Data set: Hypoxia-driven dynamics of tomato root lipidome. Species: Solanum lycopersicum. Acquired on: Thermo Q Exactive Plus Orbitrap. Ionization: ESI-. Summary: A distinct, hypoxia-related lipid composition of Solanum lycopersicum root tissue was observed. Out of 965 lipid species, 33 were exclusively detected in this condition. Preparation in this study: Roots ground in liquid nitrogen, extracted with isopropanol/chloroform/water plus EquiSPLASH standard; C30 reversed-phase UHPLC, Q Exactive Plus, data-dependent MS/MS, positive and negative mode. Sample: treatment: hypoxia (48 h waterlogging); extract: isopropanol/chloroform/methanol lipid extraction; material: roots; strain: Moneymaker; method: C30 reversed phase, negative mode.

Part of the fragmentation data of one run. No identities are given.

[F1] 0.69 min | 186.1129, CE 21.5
55.0533 (38), 125.0960 (631), 127.8888 (82), 139.8879 (41), 141.9038 (44), 142.8973 (93), 142.9127 (46), 158.8919 (108), 186.1127 (999)

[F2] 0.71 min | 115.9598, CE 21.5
69.7955 (143), 99.9244 (999), 115.9592 (61)

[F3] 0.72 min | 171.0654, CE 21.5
97.9297 (106), 99.0798 (147), 113.9249 (138), 127.0751 (999), 127.1105 (111), 136.8900 (149), 171.0652 (428)

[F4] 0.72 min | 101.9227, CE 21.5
99.9243 (999), 101.9227 (320)

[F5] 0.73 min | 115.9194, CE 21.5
70.4247 (23), 99.9243 (110), 115.9194 (999)

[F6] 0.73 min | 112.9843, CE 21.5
68.9943 (999), 112.9842 (90)

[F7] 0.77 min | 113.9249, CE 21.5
68.9942 (161), 69.9977 (134), 97.8702 (13), 97.9300 (129), 113.9249 (999)

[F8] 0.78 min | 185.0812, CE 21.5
53.0103 (108), 75.9846 (86), 116.9270 (107), 125.0956 (226), 138.8893 (151), 140.8983 (267), 141.0909 (999), 156.8936 (441), 185.0812 (598)

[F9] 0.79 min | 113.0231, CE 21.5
68.9943 (999)

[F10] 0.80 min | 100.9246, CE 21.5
70.8806 (49), 100.9246 (999)

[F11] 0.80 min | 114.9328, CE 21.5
68.9942 (66), 97.9298 (94), 99.9244 (736), 114.9327 (999)

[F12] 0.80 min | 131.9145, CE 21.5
70.6316 (35), 99.9243 (123), 100.9321 (59), 115.9194 (999)

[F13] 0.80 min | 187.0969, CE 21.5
97.9298 (33), 98.9377 (39), 99.9243 (60), 113.9249 (100), 125.0959 (502), 142.8972 (40), 143.8977 (76), 158.8919 (59), 159.8925 (94), 187.0969 (999)

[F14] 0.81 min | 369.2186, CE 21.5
65.4341 (140), 70.5311 (999), 80.2186 (122), 103.8978 (114), 228.9013 (122), 233.1644 (142)

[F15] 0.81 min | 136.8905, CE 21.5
70.9584 (90), 93.0331 (81), 136.8906 (999)

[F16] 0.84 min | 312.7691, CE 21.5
70.0167 (88), 70.0210 (70), 75.0073 (78), 78.9174 (214), 92.9266 (999), 102.9555 (652), 134.0460 (144), 160.9143 (66), 178.0503 (70), 297.1013 (132)

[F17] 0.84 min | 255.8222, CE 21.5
70.0041 (999), 70.0083 (479), 102.9554 (524), 103.9588 (200), 219.8445 (158)

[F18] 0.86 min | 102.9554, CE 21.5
57.0331 (166), 59.0487 (85), 70.0508 (737), 74.9604 (999), 102.9555 (995)

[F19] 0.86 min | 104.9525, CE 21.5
70.0630 (291), 70.0675 (441), 76.9575 (675), 104.9525 (999)

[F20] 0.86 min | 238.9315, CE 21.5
102.9554 (999), 112.9843 (96)

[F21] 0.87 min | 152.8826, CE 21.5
92.9266 (495), 94.9236 (999)

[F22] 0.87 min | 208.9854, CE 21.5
92.9266 (999), 142.9974 (55), 173.0084 (57), 208.9854 (142)

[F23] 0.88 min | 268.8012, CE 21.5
92.9266 (999), 94.9236 (643), 99.0073 (140), 129.0180 (650), 150.8855 (432), 152.8826 (602), 173.0081 (143), 191.0185 (215), 210.8419 (406), 233.0668 (497)

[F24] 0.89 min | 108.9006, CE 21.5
75.0804 (19), 80.9733 (21), 108.9006 (999)

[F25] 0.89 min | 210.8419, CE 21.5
92.9266 (997), 94.9236 (999), 142.9974 (34), 152.8826 (35), 173.0083 (32)

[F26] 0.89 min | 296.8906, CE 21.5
92.9266 (999), 94.9236 (120), 102.9554 (542), 134.0460 (105), 160.9144 (99), 228.9026 (73)

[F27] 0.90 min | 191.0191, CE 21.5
57.0331 (166), 85.0280 (155), 99.0073 (107), 129.0181 (999), 191.0191 (90)

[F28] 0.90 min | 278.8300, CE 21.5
57.0331 (123), 85.0281 (163), 92.9266 (112), 94.9235 (99), 99.0073 (370), 111.0074 (127), 129.0181 (999), 173.0083 (261), 210.8419 (56), 219.0142 (78)

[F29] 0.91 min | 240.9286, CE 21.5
85.0278 (63), 99.0072 (101), 104.9525 (521), 111.0076 (46), 129.0181 (999), 142.9978 (55), 173.0083 (229), 191.0190 (630), 205.0348 (377), 208.9851 (69)

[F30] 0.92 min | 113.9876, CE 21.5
68.9942 (999), 69.9976 (934), 97.9297 (302), 113.9877 (286)
